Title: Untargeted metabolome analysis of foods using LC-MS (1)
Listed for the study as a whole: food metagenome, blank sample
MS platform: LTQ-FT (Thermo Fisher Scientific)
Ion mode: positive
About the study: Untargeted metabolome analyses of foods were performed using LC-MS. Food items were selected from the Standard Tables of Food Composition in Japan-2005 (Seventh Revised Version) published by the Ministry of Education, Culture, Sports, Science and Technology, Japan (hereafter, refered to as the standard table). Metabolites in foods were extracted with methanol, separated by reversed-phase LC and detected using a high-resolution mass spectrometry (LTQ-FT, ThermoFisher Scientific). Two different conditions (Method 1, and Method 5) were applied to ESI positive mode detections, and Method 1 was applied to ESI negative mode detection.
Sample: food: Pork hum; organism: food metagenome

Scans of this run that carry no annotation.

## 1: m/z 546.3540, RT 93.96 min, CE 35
peaks <- data.frame(peak_mz = c(184.0352, 343.1128, 410.7631, 415.2448, 417.4078, 437.3619, 492.3063, 527.3040, 528.4563, 529.4683),
  y = c(51, 3, 3, 3, 3, 3, 2, 4, 100, 4))

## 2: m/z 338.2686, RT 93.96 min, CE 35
peaks <- data.frame(peak_mz = c(149.0558, 177.0765, 191.1741, 238.2701, 243.2998, 261.2552, 278.3311, 279.2184, 296.3084, 320.3666),
  y = c(8, 9, 8, 15, 18, 69, 19, 50, 80, 100))

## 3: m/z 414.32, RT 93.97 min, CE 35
peaks <- data.frame(peak_mz = c(175.1914, 184.1525, 228.0075, 263.2538, 270.1501, 280.2917, 322.2700, 337.3912, 340.2029, 396.3909),
  y = c(14, 14, 14, 75, 15, 32, 100, 48, 16, 92))

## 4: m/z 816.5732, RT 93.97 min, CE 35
peaks <- data.frame(peak_mz = c(507.7271, 520.2817, 647.4481, 653.5540, 730.5601, 797.7007, 798.5286),
  y = c(10, 100, 8, 9, 25, 22, 32))

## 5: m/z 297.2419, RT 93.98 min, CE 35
peaks <- data.frame(peak_mz = c(171.0256, 261.2841, 279.1998),
  y = c(2, 5, 100))

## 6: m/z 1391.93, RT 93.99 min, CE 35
peaks <- data.frame(peak_mz = c(465.3464, 655.8656),
  y = c(100, 100))

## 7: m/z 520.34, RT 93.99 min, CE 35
peaks <- data.frame(peak_mz = c(184.0842, 485.3810, 502.4979),
  y = c(18, 2, 100))

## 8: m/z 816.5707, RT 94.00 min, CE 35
peaks <- data.frame(peak_mz = c(336.3666, 396.8842, 520.3008, 556.1655, 637.2045, 755.6281, 762.3761, 771.1981, 773.3426, 798.5134),
  y = c(17, 29, 100, 20, 18, 32, 26, 19, 41, 19))

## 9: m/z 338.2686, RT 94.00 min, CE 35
peaks <- data.frame(peak_mz = c(149.0973, 154.1255, 173.1197, 177.1992, 238.1355, 261.2257, 278.3364, 279.2272, 296.3156, 320.3273),
  y = c(11, 16, 9, 11, 16, 65, 46, 87, 77, 100))

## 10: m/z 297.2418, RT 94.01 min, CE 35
peaks <- data.frame(peak_mz = c(171.0084, 243.2693, 261.2159, 279.2504),
  y = c(3, 2, 5, 100))

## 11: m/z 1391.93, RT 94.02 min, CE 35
peaks <- data.frame(peak_mz = c(1036.5829, 1094.8196),
  y = c(62, 100))

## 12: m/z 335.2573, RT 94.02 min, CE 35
peaks <- data.frame(peak_mz = c(135.0574, 149.1781, 151.0981, 161.2000, 177.0602, 179.1026, 241.2335, 259.2660, 277.3056, 317.2522),
  y = c(3, 3, 4, 3, 3, 26, 10, 9, 100, 6))

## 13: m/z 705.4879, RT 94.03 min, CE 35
peaks <- data.frame(peak_mz = c(335.3033, 353.2875, 409.3292, 425.4727, 562.4857, 576.6070, 606.3599, 661.6789, 669.8221, 687.4641),
  y = c(24, 100, 71, 7, 10, 12, 22, 20, 7, 30))

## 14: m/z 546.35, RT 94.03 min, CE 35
peaks <- data.frame(peak_mz = c(166.0995, 184.1018, 340.2589, 414.1579, 432.4006, 467.2468, 510.3341, 528.3989, 529.4214),
  y = c(11, 34, 4, 3, 6, 9, 10, 100, 2))

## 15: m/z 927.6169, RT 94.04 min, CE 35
peaks <- data.frame(peak_mz = c(446.4340, 463.8876, 464.5005, 730.3052, 867.6306),
  y = c(20, 13, 100, 2, 3))

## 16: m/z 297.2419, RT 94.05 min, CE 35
peaks <- data.frame(peak_mz = c(171.0463, 261.3085, 279.2124),
  y = c(2, 7, 100))

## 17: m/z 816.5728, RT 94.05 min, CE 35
peaks <- data.frame(peak_mz = c(293.0960, 346.9087, 374.1397, 475.8205, 477.3992, 519.6772, 520.3132, 681.0172, 770.1511, 798.2413),
  y = c(25, 25, 23, 20, 80, 28, 100, 62, 35, 88))

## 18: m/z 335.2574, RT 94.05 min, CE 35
peaks <- data.frame(peak_mz = c(109.1478, 151.0467, 179.1029, 199.0082, 207.0222, 231.1280, 241.1243, 259.3040, 277.2496, 317.1494),
  y = c(4, 4, 38, 4, 4, 3, 5, 12, 100, 13))

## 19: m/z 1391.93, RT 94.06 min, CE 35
peaks <- data.frame(peak_mz = c(673.8242, 1130.4602),
  y = c(100, 96))

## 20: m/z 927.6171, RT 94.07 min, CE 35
peaks <- data.frame(peak_mz = c(446.4654, 464.3190, 464.9459, 508.9296, 712.6408, 842.2396, 865.5527, 911.1719),
  y = c(25, 100, 3, 3, 3, 6, 2, 3))

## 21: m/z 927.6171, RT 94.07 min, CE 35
peaks <- data.frame(peak_mz = c(353.1992, 446.5463, 447.3483, 464.2552, 464.9927, 588.3310, 591.8079, 799.7736, 800.4223, 820.9717),
  y = c(11, 11, 23, 100, 27, 24, 13, 6, 13, 8))

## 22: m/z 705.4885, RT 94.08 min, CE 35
peaks <- data.frame(peak_mz = c(335.3494, 337.2809, 353.2763, 354.3807, 409.4250, 581.3958, 605.5818, 634.5600, 644.9821, 687.6743),
  y = c(8, 9, 100, 10, 80, 6, 23, 5, 9, 31))

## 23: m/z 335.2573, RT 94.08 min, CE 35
peaks <- data.frame(peak_mz = c(149.1034, 151.1046, 160.9589, 179.1453, 195.0981, 231.0361, 241.1339, 259.1551, 277.2795, 317.2392),
  y = c(4, 3, 3, 28, 3, 3, 9, 15, 100, 7))

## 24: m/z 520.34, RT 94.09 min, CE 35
peaks <- data.frame(peak_mz = c(184.1487, 459.2696, 485.1830, 502.4317, 520.3382),
  y = c(13, 2, 3, 100, 2))

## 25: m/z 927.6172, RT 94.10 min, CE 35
peaks <- data.frame(peak_mz = c(446.2122, 464.4280, 604.4659, 712.7338, 765.1270, 807.2681, 853.2875, 896.1562),
  y = c(27, 100, 4, 4, 5, 2, 7, 7))

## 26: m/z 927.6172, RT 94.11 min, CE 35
peaks <- data.frame(peak_mz = c(293.3061, 446.4843, 464.4321, 465.4356, 671.3752, 708.9990, 712.2696, 751.6036, 815.9550, 884.4858),
  y = c(28, 17, 100, 64, 5, 18, 12, 6, 5, 9))

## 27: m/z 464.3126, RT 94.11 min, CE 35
peaks <- data.frame(peak_mz = c(293.4137, 310.4132, 311.4113, 312.4954, 447.3104, 448.3563),
  y = c(3, 7, 25, 7, 100, 37))

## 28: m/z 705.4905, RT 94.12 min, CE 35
peaks <- data.frame(peak_mz = c(319.3436, 353.3097, 375.3973, 408.4916, 409.3967, 547.6422, 605.1277, 605.8130, 659.3116, 687.6027),
  y = c(6, 100, 12, 9, 56, 12, 11, 5, 8, 14))

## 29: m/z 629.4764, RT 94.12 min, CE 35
peaks <- data.frame(peak_mz = c(383.3279, 457.4948, 515.5032, 519.5636, 555.4404, 570.1169, 593.1711, 594.0397, 610.9998, 611.6012),
  y = c(5, 5, 11, 4, 6, 6, 10, 9, 5, 100))

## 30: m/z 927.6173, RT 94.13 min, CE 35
peaks <- data.frame(peak_mz = c(446.2891, 464.3890, 465.3999, 672.4324, 688.4432, 715.3764, 854.7682, 873.3923, 874.7714, 910.7199),
  y = c(21, 100, 69, 18, 12, 8, 9, 14, 8, 24))

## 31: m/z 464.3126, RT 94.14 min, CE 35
peaks <- data.frame(peak_mz = c(310.3095, 446.3320, 447.3564, 448.3415),
  y = c(6, 4, 46, 100))

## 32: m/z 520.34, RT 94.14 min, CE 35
peaks <- data.frame(peak_mz = c(184.0261, 333.0992, 350.2565, 412.3605, 459.2478, 470.8299, 474.5328, 483.3860, 502.4245, 503.1573),
  y = c(18, 3, 2, 3, 6, 6, 4, 3, 100, 4))

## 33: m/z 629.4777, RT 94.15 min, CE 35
peaks <- data.frame(peak_mz = c(515.5219, 519.4949, 551.3088, 556.2775, 557.2620, 570.3419, 593.3360, 594.3881, 611.4952, 612.4363),
  y = c(14, 5, 6, 10, 7, 8, 15, 4, 100, 4))

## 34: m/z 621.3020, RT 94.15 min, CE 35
peaks <- data.frame(peak_mz = c(253.0116, 275.9482, 361.3669, 443.3939, 553.6987, 575.4402, 580.1954, 602.7884, 603.6061, 604.4498),
  y = c(35, 51, 41, 27, 52, 45, 69, 66, 100, 35))

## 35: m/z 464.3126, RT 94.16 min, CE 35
peaks <- data.frame(peak_mz = c(292.3134, 446.3283),
  y = c(4, 100))

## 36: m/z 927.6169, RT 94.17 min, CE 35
peaks <- data.frame(peak_mz = c(466.3939, 531.2932, 555.3113, 893.4417, 894.0779),
  y = c(48, 63, 100, 32, 55))

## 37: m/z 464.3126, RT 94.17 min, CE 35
peaks <- data.frame(peak_mz = c(310.3519, 446.8026, 447.4159, 448.4116),
  y = c(12, 14, 76, 100))

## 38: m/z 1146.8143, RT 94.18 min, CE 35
peaks <- data.frame(peak_mz = c(447.3133, 630.3654, 682.0926, 738.4086, 766.5562, 768.4167, 891.8884, 976.5078, 1099.8772, 1109.5815),
  y = c(30, 16, 22, 12, 28, 40, 25, 31, 100, 39))

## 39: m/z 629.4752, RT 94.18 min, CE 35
peaks <- data.frame(peak_mz = c(515.5493, 551.2471, 552.2525, 555.6456, 556.4530, 569.3409, 570.3173, 593.2510, 594.3401, 611.5193),
  y = c(8, 7, 4, 5, 9, 12, 11, 28, 11, 100))

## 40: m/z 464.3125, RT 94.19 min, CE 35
peaks <- data.frame(peak_mz = c(292.3215, 310.3806, 446.3469),
  y = c(4, 27, 100))

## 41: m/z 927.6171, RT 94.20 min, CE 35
peaks <- data.frame(peak_mz = c(287.7375, 465.3474, 604.4474, 667.4794, 683.4437, 699.1728, 782.1474, 866.1674, 911.2007, 912.0250),
  y = c(12, 100, 24, 21, 18, 12, 13, 39, 26, 21))

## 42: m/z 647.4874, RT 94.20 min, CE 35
peaks <- data.frame(peak_mz = c(265.1447, 333.3044, 371.3718, 487.1498, 505.3266, 573.6080, 589.6351, 611.4655, 629.4559),
  y = c(12, 19, 5, 21, 6, 33, 15, 72, 100))

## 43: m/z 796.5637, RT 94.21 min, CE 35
peaks <- data.frame(peak_mz = c(404.2408, 507.2298, 529.2097, 627.5547, 653.5527, 655.0066, 683.0373, 710.0814, 741.6040, 778.3516),
  y = c(11, 8, 8, 5, 8, 9, 11, 6, 7, 100))

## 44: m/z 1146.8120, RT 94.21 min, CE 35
peaks <- data.frame(peak_mz = c(746.8837, 891.8831, 964.0046, 1100.0449, 1102.6338),
  y = c(100, 22, 39, 21, 25))

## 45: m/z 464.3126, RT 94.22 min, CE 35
peaks <- data.frame(peak_mz = c(292.3057, 446.3372),
  y = c(4, 100))

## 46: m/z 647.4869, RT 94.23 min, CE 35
peaks <- data.frame(peak_mz = c(510.3352, 519.6716, 529.4821, 533.4256, 537.8508, 547.5864, 587.3900, 611.5891, 629.5455, 630.7237),
  y = c(5, 4, 11, 15, 8, 4, 7, 18, 100, 10))

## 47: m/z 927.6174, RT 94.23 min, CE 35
peaks <- data.frame(peak_mz = c(466.2451, 567.4086, 752.2250, 759.7214, 767.6884, 911.5139),
  y = c(100, 14, 91, 46, 32, 59))

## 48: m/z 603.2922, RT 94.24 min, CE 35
peaks <- data.frame(peak_mz = c(259.1868, 269.2704, 287.3246, 317.2361, 361.3846, 413.0096, 441.4325, 558.5388, 584.6708, 585.4001),
  y = c(9, 100, 46, 30, 80, 9, 14, 10, 21, 22))

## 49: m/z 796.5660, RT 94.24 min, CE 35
peaks <- data.frame(peak_mz = c(333.3538, 425.4937, 514.0299, 611.6658, 665.8342, 735.2175, 758.7692, 764.8370, 778.2253, 779.7742),
  y = c(12, 7, 14, 6, 12, 10, 11, 13, 100, 11))

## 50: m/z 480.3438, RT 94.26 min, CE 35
peaks <- data.frame(peak_mz = c(184.0289, 299.0905, 339.4153, 347.2727, 403.2101, 422.4439, 437.2375, 462.2874, 463.2230, 466.3159),
  y = c(39, 16, 45, 19, 27, 16, 62, 100, 28, 35))

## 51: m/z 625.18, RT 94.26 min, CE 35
peaks <- data.frame(peak_mz = c(547.2554, 551.3165, 552.1904, 553.4309, 565.3113, 566.3008, 567.3275, 589.3090, 606.3311, 607.3497),
  y = c(26, 10, 23, 9, 100, 42, 55, 68, 8, 19))

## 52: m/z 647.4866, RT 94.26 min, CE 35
peaks <- data.frame(peak_mz = c(291.2214, 353.6774, 452.3002, 517.6712, 529.6199, 533.5681, 547.6257, 573.9035, 611.4974, 629.6406),
  y = c(13, 8, 14, 11, 11, 26, 15, 11, 55, 100))

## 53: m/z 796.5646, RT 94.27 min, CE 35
peaks <- data.frame(peak_mz = c(530.7165, 536.4825, 539.7344, 540.8706, 567.5016, 699.6896, 723.6518, 777.1765, 778.3359),
  y = c(6, 8, 6, 8, 4, 13, 3, 3, 100))

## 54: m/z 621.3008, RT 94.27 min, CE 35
peaks <- data.frame(peak_mz = c(377.4663, 413.1718, 493.2983, 523.3809, 553.2803, 580.2141, 584.9934, 589.9179, 602.5894, 603.4750),
  y = c(30, 32, 58, 46, 29, 42, 48, 66, 30, 100))

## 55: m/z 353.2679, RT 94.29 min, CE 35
peaks <- data.frame(peak_mz = c(243.2159, 261.1631, 335.3352),
  y = c(2, 8, 100))

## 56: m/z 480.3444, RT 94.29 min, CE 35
peaks <- data.frame(peak_mz = c(183.9940, 228.1755, 299.2642, 321.3698, 357.1106, 403.4255, 437.2437, 466.0084),
  y = c(100, 34, 19, 26, 39, 46, 36, 20))

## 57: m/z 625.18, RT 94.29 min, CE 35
peaks <- data.frame(peak_mz = c(547.3646, 551.2120, 552.2626, 565.3039, 566.2990, 567.3307, 589.2778, 606.8691, 607.4792, 609.3574),
  y = c(13, 6, 21, 100, 40, 60, 44, 5, 9, 5))

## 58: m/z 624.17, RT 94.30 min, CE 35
peaks <- data.frame(peak_mz = c(551.5147, 552.2525, 565.2689, 566.2838, 589.2594, 607.3057),
  y = c(7, 6, 100, 30, 6, 3))

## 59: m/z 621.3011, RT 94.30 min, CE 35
peaks <- data.frame(peak_mz = c(254.0923, 334.4075, 361.3436, 473.6808, 575.3275, 580.2724, 584.6928, 585.3188, 602.3412, 603.3318),
  y = c(16, 26, 24, 16, 29, 50, 41, 24, 17, 100))

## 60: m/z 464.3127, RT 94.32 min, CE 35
peaks <- data.frame(peak_mz = c(310.3739, 391.4528, 446.3475, 447.4054),
  y = c(26, 2, 87, 100))

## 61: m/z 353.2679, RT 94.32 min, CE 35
peaks <- data.frame(peak_mz = c(243.2411, 261.2651, 317.3133, 335.3548),
  y = c(5, 10, 3, 100))

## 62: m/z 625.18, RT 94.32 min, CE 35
peaks <- data.frame(peak_mz = c(543.2967, 547.3979, 551.5231, 552.2890, 553.3251, 565.3114, 566.2751, 567.2764, 589.2617, 607.1747),
  y = c(6, 25, 9, 41, 6, 100, 38, 48, 73, 27))

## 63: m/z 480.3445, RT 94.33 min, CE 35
peaks <- data.frame(peak_mz = c(150.0114, 379.8200, 387.8037, 442.0386, 445.4339, 462.4578, 465.4715),
  y = c(100, 50, 48, 78, 28, 80, 28))

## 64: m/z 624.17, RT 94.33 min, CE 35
peaks <- data.frame(peak_mz = c(534.0900, 547.4034, 551.3063, 552.2938, 565.2492, 566.3600, 589.3292, 607.2773, 609.3343, 610.2687),
  y = c(2, 4, 8, 23, 100, 36, 17, 6, 4, 4))

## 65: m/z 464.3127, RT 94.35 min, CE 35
peaks <- data.frame(peak_mz = c(310.3826, 311.3747, 446.3370, 447.3259),
  y = c(14, 28, 31, 100))

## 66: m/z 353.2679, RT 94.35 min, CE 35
peaks <- data.frame(peak_mz = c(243.2427, 261.2978, 279.3514, 311.8898, 335.3510),
  y = c(3, 9, 3, 3, 100))

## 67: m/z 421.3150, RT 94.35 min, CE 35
peaks <- data.frame(peak_mz = c(192.0494, 227.1941, 256.3209, 295.2755, 299.1423, 357.2371, 363.2308, 375.1758, 385.4126, 403.2936),
  y = c(4, 32, 4, 4, 5, 3, 4, 5, 6, 100))

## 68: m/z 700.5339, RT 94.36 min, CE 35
peaks <- data.frame(peak_mz = c(251.2080, 351.3627, 405.3918, 447.2998, 615.4421, 657.9531, 664.6664, 681.8746, 682.6138, 683.4944),
  y = c(22, 26, 38, 21, 44, 25, 30, 100, 67, 66))

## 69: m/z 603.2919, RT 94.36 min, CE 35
peaks <- data.frame(peak_mz = c(185.0632, 269.1886, 317.1036, 319.6544, 361.2632, 421.3568, 441.3093, 567.5246, 585.3613, 595.0688),
  y = c(8, 95, 21, 8, 82, 11, 11, 10, 100, 21))

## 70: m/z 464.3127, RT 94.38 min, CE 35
peaks <- data.frame(peak_mz = c(292.3309, 310.3833, 446.3470, 447.4160),
  y = c(4, 32, 99, 100))

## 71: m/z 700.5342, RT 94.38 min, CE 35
peaks <- data.frame(peak_mz = c(407.1614, 543.7643, 563.2215, 574.5066, 615.6562, 631.2737, 645.8755, 655.2205, 672.5717, 683.3804),
  y = c(23, 29, 33, 23, 37, 35, 34, 42, 79, 100))

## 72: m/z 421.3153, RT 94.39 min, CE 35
peaks <- data.frame(peak_mz = c(177.0504, 201.1157, 227.2513, 308.0570, 320.1662, 329.2849, 342.3953, 393.2490, 403.0977, 405.1800),
  y = c(11, 14, 66, 16, 9, 11, 19, 9, 100, 38))

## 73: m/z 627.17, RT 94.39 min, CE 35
peaks <- data.frame(peak_mz = c(549.4103, 554.2802, 555.2724, 567.2448, 568.2805, 569.3423, 590.2719, 591.2802, 608.2178, 609.3132),
  y = c(17, 48, 16, 72, 33, 45, 21, 100, 13, 32))

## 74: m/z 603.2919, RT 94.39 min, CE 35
peaks <- data.frame(peak_mz = c(261.2211, 267.1562, 269.2328, 287.2562, 343.1687, 360.6697, 361.3665, 441.4045, 542.2429, 585.4738),
  y = c(16, 20, 91, 74, 24, 28, 100, 25, 22, 98))

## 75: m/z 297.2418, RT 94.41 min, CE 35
peaks <- data.frame(peak_mz = c(171.0838, 239.1917, 261.2310, 279.2610),
  y = c(3, 3, 4, 100))

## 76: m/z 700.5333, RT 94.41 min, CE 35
peaks <- data.frame(peak_mz = c(347.3071, 406.5009, 422.4413, 613.6581, 633.7064, 639.2676, 672.5780, 676.9024, 681.7260, 683.4951),
  y = c(48, 60, 34, 46, 35, 33, 64, 37, 59, 100))

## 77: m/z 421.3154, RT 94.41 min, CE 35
peaks <- data.frame(peak_mz = c(144.1595, 198.1564, 227.0506, 269.1744, 363.6703, 372.1339, 385.3114, 403.2527, 405.3227, 406.2036),
  y = c(16, 5, 4, 7, 4, 13, 10, 100, 4, 4))

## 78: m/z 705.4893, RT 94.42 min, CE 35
peaks <- data.frame(peak_mz = c(319.2476, 353.2535, 354.2091, 375.3365, 409.3400, 410.3768, 547.4639, 605.5822, 606.6405, 687.5888),
  y = c(13, 77, 11, 15, 100, 25, 30, 26, 13, 19))

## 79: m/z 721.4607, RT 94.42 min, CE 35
peaks <- data.frame(peak_mz = c(335.2863, 424.4387, 591.4363, 595.6564, 661.8655, 685.5309, 702.9739, 703.9135, 704.5649, 716.7963),
  y = c(100, 61, 56, 61, 51, 48, 79, 50, 46, 92))

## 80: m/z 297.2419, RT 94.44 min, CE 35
peaks <- data.frame(peak_mz = c(171.0886, 239.1646, 261.2435, 279.1439),
  y = c(4, 3, 6, 100))

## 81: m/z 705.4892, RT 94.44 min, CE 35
peaks <- data.frame(peak_mz = c(319.3857, 353.2576, 354.3210, 409.3433, 410.4066, 547.4297, 605.5548, 606.5831, 687.4790, 688.5752),
  y = c(6, 100, 16, 66, 12, 14, 41, 7, 13, 9))

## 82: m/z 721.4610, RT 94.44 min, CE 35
peaks <- data.frame(peak_mz = c(561.5770, 576.3660, 577.6941, 589.4615, 591.4944, 607.7203, 621.7337, 675.2798, 702.8329, 703.6614),
  y = c(26, 24, 45, 36, 52, 37, 32, 26, 55, 100))

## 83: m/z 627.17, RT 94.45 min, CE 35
peaks <- data.frame(peak_mz = c(549.2740, 553.3135, 554.2681, 567.2632, 568.3385, 569.2994, 590.1797, 591.2402, 608.2278, 609.2405),
  y = c(34, 26, 53, 92, 44, 41, 57, 100, 21, 36))

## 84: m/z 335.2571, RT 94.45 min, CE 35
peaks <- data.frame(peak_mz = c(147.0114, 151.0505, 163.0331, 179.0700, 195.2253, 230.9599, 241.2145, 259.2347, 277.2918, 317.2182),
  y = c(3, 3, 4, 5, 4, 3, 14, 16, 100, 12))

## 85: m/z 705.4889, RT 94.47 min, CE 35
peaks <- data.frame(peak_mz = c(353.3492, 375.4022, 409.3571, 547.4968, 593.6697, 605.5133, 661.9955, 668.9182, 687.5856, 688.7685),
  y = c(87, 11, 100, 17, 5, 36, 6, 5, 16, 5))

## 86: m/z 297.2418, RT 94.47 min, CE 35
peaks <- data.frame(peak_mz = c(170.9453, 197.0166, 261.2373, 279.2144),
  y = c(4, 3, 3, 100))

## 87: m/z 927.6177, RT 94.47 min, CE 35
peaks <- data.frame(peak_mz = c(464.4809, 477.4197, 659.3960, 674.4195, 676.5057, 750.7604, 834.6689, 883.5992, 892.5643, 899.9016),
  y = c(100, 16, 17, 21, 19, 17, 23, 25, 24, 21))

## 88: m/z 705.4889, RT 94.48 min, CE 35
peaks <- data.frame(peak_mz = c(319.2645, 353.3281, 354.3210, 375.3627, 409.3275, 410.3490, 547.5218, 605.5659, 606.5195, 687.7503),
  y = c(10, 100, 12, 17, 92, 20, 26, 37, 8, 17))

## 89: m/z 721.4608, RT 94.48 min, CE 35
peaks <- data.frame(peak_mz = c(315.3834, 409.3753, 516.5525, 591.5884, 607.5573, 621.5891, 633.6138, 685.8442, 702.5940, 703.4019),
  y = c(27, 100, 38, 43, 26, 21, 27, 65, 53, 39))

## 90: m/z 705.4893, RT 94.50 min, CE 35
peaks <- data.frame(peak_mz = c(336.3376, 353.2178, 354.3876, 375.2997, 409.2980, 547.4521, 605.6196, 606.5118, 687.5686, 688.7224),
  y = c(14, 75, 10, 8, 100, 52, 31, 10, 47, 14))

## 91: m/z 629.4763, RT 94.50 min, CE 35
peaks <- data.frame(peak_mz = c(516.2092, 538.4876, 552.2959, 557.1768, 570.2231, 571.1723, 594.2956, 595.1776, 611.5505, 612.5406),
  y = c(8, 7, 10, 21, 18, 8, 41, 7, 51, 100))

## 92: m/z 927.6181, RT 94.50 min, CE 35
peaks <- data.frame(peak_mz = c(390.4487, 464.4220, 571.1605, 603.4534, 671.5477, 721.6404, 739.4792, 841.4405, 867.8333, 909.9716),
  y = c(27, 27, 55, 27, 96, 32, 86, 30, 51, 100))

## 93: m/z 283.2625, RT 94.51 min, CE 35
peaks <- data.frame(peak_mz = c(163.0432, 170.9844, 185.0217, 199.1237, 213.1778, 225.1209, 227.0791, 241.2695, 247.2878, 265.2842),
  y = c(3, 4, 6, 9, 7, 5, 3, 3, 30, 100))

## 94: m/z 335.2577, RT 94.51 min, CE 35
peaks <- data.frame(peak_mz = c(148.9623, 160.9814, 163.1015, 179.1460, 207.1757, 231.0188, 241.1523, 259.3033, 277.2507, 317.3540),
  y = c(3, 3, 3, 3, 4, 4, 7, 8, 100, 12))

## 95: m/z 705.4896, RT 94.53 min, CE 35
peaks <- data.frame(peak_mz = c(334.8670, 353.3682, 370.2404, 375.3857, 409.2181, 546.7170, 547.5120, 605.5278, 623.4592, 687.7028),
  y = c(8, 100, 8, 16, 52, 14, 31, 51, 5, 27))

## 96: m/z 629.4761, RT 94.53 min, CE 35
peaks <- data.frame(peak_mz = c(515.5807, 551.2374, 555.7703, 556.4445, 557.3161, 569.3051, 570.2188, 593.3327, 594.3158, 611.4850),
  y = c(10, 9, 9, 11, 5, 10, 10, 43, 7, 100))

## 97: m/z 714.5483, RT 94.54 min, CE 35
peaks <- data.frame(peak_mz = c(420.8161, 529.3765, 611.6382, 629.4641, 636.7419, 647.4307, 660.8339, 675.8723, 696.3347, 697.4797),
  y = c(42, 69, 78, 100, 27, 24, 36, 30, 49, 46))

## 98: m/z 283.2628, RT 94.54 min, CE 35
peaks <- data.frame(peak_mz = c(142.8648, 167.1336, 171.0557, 199.1107, 213.1656, 225.1964, 227.0273, 247.1248, 265.2861),
  y = c(2, 4, 2, 6, 4, 3, 4, 34, 100))

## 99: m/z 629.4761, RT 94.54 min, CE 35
peaks <- data.frame(peak_mz = c(383.4607, 515.4475, 516.4495, 552.3884, 557.1802, 570.3735, 593.6714, 594.3789, 611.5831, 612.5816),
  y = c(8, 18, 10, 8, 9, 8, 8, 22, 100, 86))

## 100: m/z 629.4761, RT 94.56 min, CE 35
peaks <- data.frame(peak_mz = c(515.5524, 551.3635, 555.6351, 556.4116, 557.4583, 569.2385, 570.1902, 593.2495, 594.2725, 611.5120),
  y = c(13, 5, 5, 7, 4, 11, 6, 27, 5, 100))

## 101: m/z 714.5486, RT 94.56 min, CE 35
peaks <- data.frame(peak_mz = c(293.1533, 361.1975, 447.7302, 489.4642, 517.4543, 529.5119, 611.6093, 629.5154, 696.0314, 697.6822),
  y = c(11, 15, 23, 25, 37, 17, 57, 100, 11, 27))

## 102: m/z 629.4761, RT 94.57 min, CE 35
peaks <- data.frame(peak_mz = c(383.3846, 457.3234, 515.3247, 516.5213, 537.3390, 555.4941, 594.3205, 595.2842, 611.5688, 612.5491),
  y = c(11, 7, 10, 18, 10, 12, 32, 7, 80, 100))

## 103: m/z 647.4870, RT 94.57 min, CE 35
peaks <- data.frame(peak_mz = c(353.3572, 380.9489, 512.2601, 519.2935, 530.4219, 548.6979, 611.4988, 612.6351, 629.4537, 630.5919),
  y = c(12, 8, 10, 6, 8, 8, 12, 27, 24, 100))

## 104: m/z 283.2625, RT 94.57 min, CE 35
peaks <- data.frame(peak_mz = c(135.0434, 164.9526, 185.1077, 190.9187, 199.0931, 213.0379, 225.0054, 226.8521, 255.2338, 265.1873),
  y = c(4, 3, 7, 4, 12, 10, 8, 3, 3, 100))

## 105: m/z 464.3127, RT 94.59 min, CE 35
peaks <- data.frame(peak_mz = c(446.3424),
  y = c(100))

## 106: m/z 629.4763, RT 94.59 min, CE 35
peaks <- data.frame(peak_mz = c(515.5152, 519.4393, 551.4073, 556.0644, 557.2756, 569.3312, 570.3409, 571.3642, 593.3493, 611.4026),
  y = c(12, 6, 5, 8, 5, 4, 4, 6, 12, 100))

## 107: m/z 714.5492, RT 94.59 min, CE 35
peaks <- data.frame(peak_mz = c(471.2347, 489.4175, 511.5226, 529.6483, 593.5910, 611.6229, 629.5272, 645.8869, 647.6306, 679.2610),
  y = c(34, 60, 26, 87, 29, 85, 100, 22, 43, 24))

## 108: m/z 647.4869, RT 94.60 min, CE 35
peaks <- data.frame(peak_mz = c(306.1488, 516.7838, 556.4868, 594.7746, 604.9283, 611.6707, 612.6969, 626.9077, 629.8001, 630.6035),
  y = c(7, 7, 7, 10, 6, 15, 18, 9, 19, 100))

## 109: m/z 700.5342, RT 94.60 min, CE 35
peaks <- data.frame(peak_mz = c(351.3736, 379.4418, 414.3564, 545.7073, 625.6396, 633.6403, 665.6218, 673.4621, 683.7477, 684.7145),
  y = c(49, 71, 51, 60, 46, 57, 43, 62, 86, 100))

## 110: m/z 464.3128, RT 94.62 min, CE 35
peaks <- data.frame(peak_mz = c(446.3427),
  y = c(100))

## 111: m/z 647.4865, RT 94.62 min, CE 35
peaks <- data.frame(peak_mz = c(208.2377, 475.4727, 489.4938, 511.3220, 531.6699, 555.4927, 573.4697, 589.5174, 611.4804, 629.5383),
  y = c(5, 5, 4, 5, 6, 7, 12, 10, 18, 100))

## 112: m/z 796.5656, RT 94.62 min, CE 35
peaks <- data.frame(peak_mz = c(460.2025, 495.3886, 505.1104, 511.6780, 711.5706, 722.5838, 731.7758, 777.5936, 778.3234, 778.9968),
  y = c(4, 3, 5, 11, 6, 7, 8, 14, 100, 8))

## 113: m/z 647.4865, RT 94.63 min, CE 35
peaks <- data.frame(peak_mz = c(228.2341, 353.1607, 458.5550, 530.4577, 532.3008, 534.7061, 594.2635, 612.7532, 629.8155, 630.6432),
  y = c(6, 7, 5, 9, 15, 16, 12, 40, 30, 100))

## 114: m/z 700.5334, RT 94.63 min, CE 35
peaks <- data.frame(peak_mz = c(334.3378, 351.3545, 482.3484, 486.6518, 534.6216, 616.0300, 627.6930, 665.2448, 683.4106, 684.1166),
  y = c(49, 61, 74, 95, 90, 64, 48, 100, 53, 81))

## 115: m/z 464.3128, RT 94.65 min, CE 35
peaks <- data.frame(peak_mz = c(292.3392, 390.4063, 446.3401),
  y = c(4, 2, 100))

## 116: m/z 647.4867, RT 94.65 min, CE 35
peaks <- data.frame(peak_mz = c(333.2036, 393.3954, 425.3472, 445.4974, 509.6942, 547.6280, 603.5364, 604.9861, 611.5368, 629.5565),
  y = c(7, 4, 5, 5, 8, 5, 5, 11, 33, 100))

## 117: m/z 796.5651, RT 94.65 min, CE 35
peaks <- data.frame(peak_mz = c(489.3667, 495.7838, 516.1469, 529.6949, 539.4471, 633.4208, 667.5811, 758.9564, 778.3405, 781.9799),
  y = c(3, 2, 5, 4, 3, 2, 3, 3, 100, 4))

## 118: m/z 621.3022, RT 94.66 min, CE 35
peaks <- data.frame(peak_mz = c(337.4014, 361.3832, 529.4190, 537.0670, 542.7802, 562.6097, 563.4608, 580.2918, 585.5244, 603.3506),
  y = c(10, 36, 13, 8, 9, 12, 8, 8, 37, 100))
